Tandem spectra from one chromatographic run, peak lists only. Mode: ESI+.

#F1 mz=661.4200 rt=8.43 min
{661.419, 66} | {659.419, 85} | {383.177, 29} | {381.179, 72} | {380.183, 24} | {379.180, 100} | {363.167, 23} | {361.173, 36} | {345.157, 22} | {343.158, 35}

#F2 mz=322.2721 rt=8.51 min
{322.271, 100} | {306.240, 5}

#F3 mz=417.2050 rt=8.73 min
{417.206, 100} | {399.193, 6} | {345.165, 8} | {343.169, 14} | {327.156, 8} | {325.158, 16} | {299.161, 20} | {298.166, 9} | {297.164, 52} | {182.080, 4}

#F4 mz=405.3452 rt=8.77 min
{405.345, 100} | {388.291, 5} | {387.289, 14} | {191.107, 13} | {152.077, 11} | {151.076, 94} | {123.079, 5} | {107.088, 4}

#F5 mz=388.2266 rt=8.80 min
{388.228, 100} | {372.214, 16} | {371.219, 7} | {370.216, 38} | {368.201, 14} | {328.188, 11} | {326.189, 20} | {308.297, 4} | {306.279, 7} | {299.177, 5}

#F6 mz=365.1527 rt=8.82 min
{365.153, 100} | {347.141, 4} | {211.052, 5} | {197.035, 4} | {187.019, 5} | {172.033, 4} | {157.007, 5} | {143.084, 4} | {142.990, 5} | {105.068, 4}

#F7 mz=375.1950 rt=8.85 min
{375.196, 100} | {359.184, 14} | {358.186, 9} | {357.185, 21} | {325.159, 5} | {299.160, 7} | {297.164, 15} | {191.011, 5} | {187.054, 4} | {159.024, 4}

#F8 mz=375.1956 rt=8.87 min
{375.196, 100} | {359.183, 11} | {358.187, 5} | {357.185, 27} | {325.157, 4} | {299.163, 5} | {297.164, 17} | {205.027, 4} | {191.013, 4} | {187.053, 4}

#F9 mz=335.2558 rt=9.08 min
{335.255, 100} | {333.239, 24}

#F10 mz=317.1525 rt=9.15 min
{317.153, 100} | {299.144, 27} | {273.148, 13} | {272.150, 14} | {271.147, 55} | {269.133, 12} | {231.102, 11} | {215.101, 15} | {159.023, 15} | {145.005, 10}

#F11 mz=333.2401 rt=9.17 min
{333.240, 100} | {95.093, 2}

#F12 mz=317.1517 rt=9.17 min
{317.153, 100} | {301.141, 9} | {299.143, 27} | {273.146, 25} | {271.146, 44} | {201.069, 12} | {187.055, 10} | {165.016, 10} | {163.017, 15} | {145.006, 20}

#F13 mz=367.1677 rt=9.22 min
{367.168, 100} | {349.155, 11} | {323.161, 6} | {321.163, 8} | {306.279, 7} | {199.058, 6} | {185.036, 6} | {171.020, 6} | {161.001, 6} | {147.994, 5}

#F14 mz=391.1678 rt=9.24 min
{391.170, 100} | {223.053, 2} | {215.011, 2} | {211.054, 4} | {197.036, 3} | {197.003, 3} | {187.016, 2} | {183.023, 2} | {168.983, 3} | {158.988, 4}

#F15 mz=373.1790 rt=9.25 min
{373.180, 100} | {316.160, 5} | {315.160, 11} | {314.158, 5} | {313.157, 37} | {311.149, 6} | {280.231, 5} | {279.235, 6} | {217.051, 5} | {199.052, 5}

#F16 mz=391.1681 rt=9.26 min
{391.169, 100} | {255.044, 7} | {197.039, 4} | {189.017, 4} | {185.000, 4} | {173.003, 4} | {171.021, 4} | {158.984, 5} | {142.990, 5} | {117.070, 4}

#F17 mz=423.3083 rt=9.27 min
{423.308, 100} | {421.339, 2} | {421.205, 1} | {420.916, 1} | {379.173, 2} | {337.264, 1} | {336.262, 3} | {335.259, 11} | {155.010, 3} | {111.070, 2}

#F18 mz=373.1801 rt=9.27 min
{373.180, 100} | {315.155, 20} | {314.159, 9} | {313.158, 41} | {297.158, 6} | {279.234, 10} | {247.077, 6} | {235.077, 6} | {187.015, 10} | {174.006, 12}

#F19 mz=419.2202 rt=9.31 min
{419.220, 83} | {401.210, 19} | {347.183, 16} | {346.187, 12} | {345.184, 63} | {327.175, 20} | {313.277, 11} | {301.178, 40} | {300.182, 21} | {299.179, 100}

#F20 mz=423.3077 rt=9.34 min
{423.308, 100} | {421.284, 5} | {421.221, 13} | {420.220, 5} | {403.209, 9} | {347.180, 11} | {335.256, 10} | {302.178, 11} | {301.180, 23} | {300.178, 5}

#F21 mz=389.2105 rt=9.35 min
{389.210, 100} | {374.200, 6} | {373.200, 8} | {371.202, 26} | {327.154, 6} | {325.158, 13} | {299.161, 20} | {298.167, 7} | {297.164, 20} | {201.072, 7}

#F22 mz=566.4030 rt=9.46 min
{421.208, 14} | {419.212, 33} | {363.187, 11} | {357.299, 26} | {345.173, 17} | {339.289, 25} | {265.252, 23} | {247.241, 15} | {184.172, 10} | {170.153, 100}

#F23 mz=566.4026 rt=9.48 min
{431.088, 3} | {429.091, 3} | {383.366, 3} | {382.369, 11} | {265.250, 3} | {247.239, 3} | {211.042, 4} | {171.157, 5} | {170.154, 100} | {152.008, 4}

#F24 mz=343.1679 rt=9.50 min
{343.170, 100} | {325.159, 15} | {299.163, 7} | {297.164, 19} | {283.282, 6} | {282.278, 23} | {173.039, 6} | {159.022, 6} | {145.005, 10} | {137.005, 6}

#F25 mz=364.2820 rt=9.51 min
{364.283, 100} | {349.161, 25} | {323.183, 21} | {321.167, 28} | {257.058, 11} | {229.102, 11} | {217.015, 12} | {213.070, 16} | {185.034, 18} | {95.083, 19}

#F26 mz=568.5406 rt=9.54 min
{568.541, 97} | {456.451, 9} | {382.369, 9} | {364.349, 6} | {297.280, 4} | {258.276, 15} | {254.049, 6} | {253.086, 5} | {171.156, 6} | {170.155, 100}

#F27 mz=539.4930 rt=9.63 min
{539.492, 100} | {537.484, 6} | {520.501, 8} | {497.399, 5} | {495.373, 5} | {264.267, 10} | {185.172, 5} | {184.170, 16}

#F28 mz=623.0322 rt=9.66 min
{623.030, 100} | {558.011, 34} | {540.007, 50} | {477.988, 26} | {475.993, 32} | {393.971, 24} | {345.159, 50} | {344.158, 25} | {343.161, 78} | {331.951, 24}

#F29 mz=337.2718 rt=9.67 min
{337.271, 100} | {335.254, 21} | {335.169, 9}

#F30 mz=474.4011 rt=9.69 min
{474.403, 12} | {345.160, 10} | {208.102, 27} | {207.102, 100} | {205.097, 7} | {189.072, 6} | {166.093, 11} | {165.091, 39} | {163.039, 10} | {147.080, 7}

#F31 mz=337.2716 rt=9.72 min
{337.271, 54} | {335.256, 100}

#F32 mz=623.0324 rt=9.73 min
{623.028, 66} | {558.017, 45} | {540.006, 100} | {477.985, 75} | {475.996, 34} | {455.990, 30} | {413.981, 38} | {393.970, 62} | {343.162, 33} | {331.952, 37}

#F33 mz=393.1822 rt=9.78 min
{393.184, 100} | {391.279, 10} | {225.032, 7} | {215.028, 6} | {213.162, 6} | {183.022, 9} | {173.000, 7} | {171.005, 8} | {170.014, 6} | {158.986, 7}

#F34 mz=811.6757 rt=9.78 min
{552.531, 4} | {497.385, 6} | {496.383, 31} | {495.379, 100} | {341.294, 3} | {340.288, 18} | {339.287, 65} | {337.272, 7} | {336.258, 5} | {335.255, 13}

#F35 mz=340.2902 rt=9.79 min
{340.290, 100} | {338.269, 87} | {337.266, 23} | {297.164, 32} | {296.161, 32} | {291.264, 28} | {185.044, 25}

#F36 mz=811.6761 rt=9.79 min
{497.388, 6} | {496.383, 32} | {495.379, 100} | {491.320, 7} | {340.289, 13} | {339.286, 59} | {337.266, 16} | {336.259, 28} | {335.255, 70} | {205.099, 5}

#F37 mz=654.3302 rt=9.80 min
{638.301, 6} | {637.299, 8} | {525.177, 5} | {393.086, 5} | {341.235, 5} | {340.289, 7} | {339.287, 36} | {337.265, 16} | {336.258, 35} | {335.255, 100}

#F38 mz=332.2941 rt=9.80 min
{332.295, 15} | {313.272, 27} | {300.261, 20} | {299.258, 100} | {282.250, 10} | {281.248, 39} | {263.238, 14} | {253.252, 10} | {245.226, 9} | {141.127, 9}

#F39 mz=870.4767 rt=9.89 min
{861.334, 12} | {536.503, 21} | {518.494, 13} | {512.198, 16} | {366.139, 20} | {350.145, 17} | {264.269, 19} | {204.087, 100} | {186.076, 29} | {168.065, 13}

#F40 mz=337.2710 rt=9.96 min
{337.270, 88} | {335.256, 100} | {303.305, 5}

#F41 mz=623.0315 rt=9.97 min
{623.030, 100} | {558.015, 25} | {540.004, 67} | {477.988, 37} | {475.993, 25} | {455.985, 27} | {415.973, 20} | {413.976, 22} | {393.970, 29} | {331.954, 24}

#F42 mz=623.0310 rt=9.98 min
{623.030, 100} | {558.013, 28} | {540.002, 70} | {477.991, 24} | {475.990, 23} | {455.985, 30} | {413.976, 20} | {393.970, 33} | {369.181, 14} | {351.285, 18}

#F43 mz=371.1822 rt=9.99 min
{371.185, 46} | {369.184, 100} | {353.174, 7} | {351.174, 8} | {325.179, 8} | {324.180, 6} | {323.180, 19} | {171.024, 6} | {149.132, 7} | {121.100, 6}

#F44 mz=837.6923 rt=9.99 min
{497.386, 5} | {496.383, 26} | {495.380, 66} | {366.306, 20} | {365.303, 100} | {363.286, 6}

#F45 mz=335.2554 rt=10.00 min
{335.255, 100} | {333.244, 8} | {167.083, 5}

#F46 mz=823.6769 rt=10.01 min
{496.383, 12} | {495.381, 36} | {352.290, 15} | {351.287, 100}

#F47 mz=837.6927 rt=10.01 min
{497.387, 5} | {496.382, 39} | {495.379, 100} | {433.101, 5} | {431.104, 4} | {366.305, 16} | {365.303, 81} | {364.291, 15} | {363.286, 45}

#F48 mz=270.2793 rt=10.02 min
{270.279, 100} | {230.137, 8}

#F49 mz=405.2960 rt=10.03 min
{405.296, 100} | {403.227, 12} | {403.169, 3} | {375.185, 4} | {369.168, 4} | {364.180, 3} | {363.180, 3} | {357.199, 3} | {329.195, 4} | {303.224, 6}

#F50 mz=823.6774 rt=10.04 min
{497.386, 8} | {496.383, 27} | {495.380, 73} | {353.293, 4} | {352.290, 21} | {351.287, 100} | {207.102, 3}

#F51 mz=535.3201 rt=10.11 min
{520.506, 68} | {496.380, 22} | {495.381, 69} | {474.405, 10} | {473.399, 26} | {264.269, 100} | {252.269, 9} | {207.102, 26} | {165.091, 16} | {135.082, 10}

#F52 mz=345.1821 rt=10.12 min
{345.185, 100} | {327.172, 17} | {301.179, 25} | {300.183, 11} | {299.179, 73} | {187.056, 10} | {173.040, 15} | {149.002, 10} | {145.008, 18} | {111.122, 11}

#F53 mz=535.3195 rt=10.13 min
{520.508, 62} | {496.384, 38} | {495.381, 100} | {474.399, 20} | {473.397, 45} | {282.279, 14} | {264.269, 80} | {252.268, 12} | {207.100, 49} | {165.092, 14}

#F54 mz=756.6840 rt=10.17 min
{475.403, 3} | {474.402, 27} | {473.398, 90} | {286.310, 17} | {285.297, 17} | {284.294, 100} | {208.105, 10} | {207.101, 57} | {165.093, 15} | {153.089, 4}

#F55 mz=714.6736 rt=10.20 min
{711.509, 11} | {694.558, 5} | {345.181, 8} | {306.281, 8} | {244.299, 5} | {243.286, 41} | {242.284, 100} | {242.241, 6} | {199.123, 6}

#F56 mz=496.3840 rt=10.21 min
{496.383, 100} | {494.563, 54} | {476.413, 6} | {195.136, 5}

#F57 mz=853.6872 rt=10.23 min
{497.385, 5} | {496.384, 23} | {495.382, 100} | {382.302, 6} | {381.298, 29} | {377.302, 9}

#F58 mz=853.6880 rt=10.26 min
{497.388, 6} | {496.385, 37} | {495.381, 100} | {384.348, 7} | {382.301, 8} | {381.297, 34} | {378.267, 3} | {377.304, 4} | {146.119, 3}

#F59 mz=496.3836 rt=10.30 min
{496.384, 100} | {494.564, 31} | {476.409, 6} | {364.108, 4} | {329.199, 4} | {328.216, 4}

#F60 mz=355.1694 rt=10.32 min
{355.169, 100} | {295.149, 15} | {227.082, 9} | {213.068, 12} | {205.026, 10} | {203.013, 13} | {187.054, 11} | {167.986, 11} | {159.025, 9} | {135.115, 9}

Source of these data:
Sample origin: Homo sapiens
Instrument: maXis
Study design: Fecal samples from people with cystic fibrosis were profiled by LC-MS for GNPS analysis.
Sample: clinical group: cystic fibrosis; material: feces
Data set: CF Fecal study
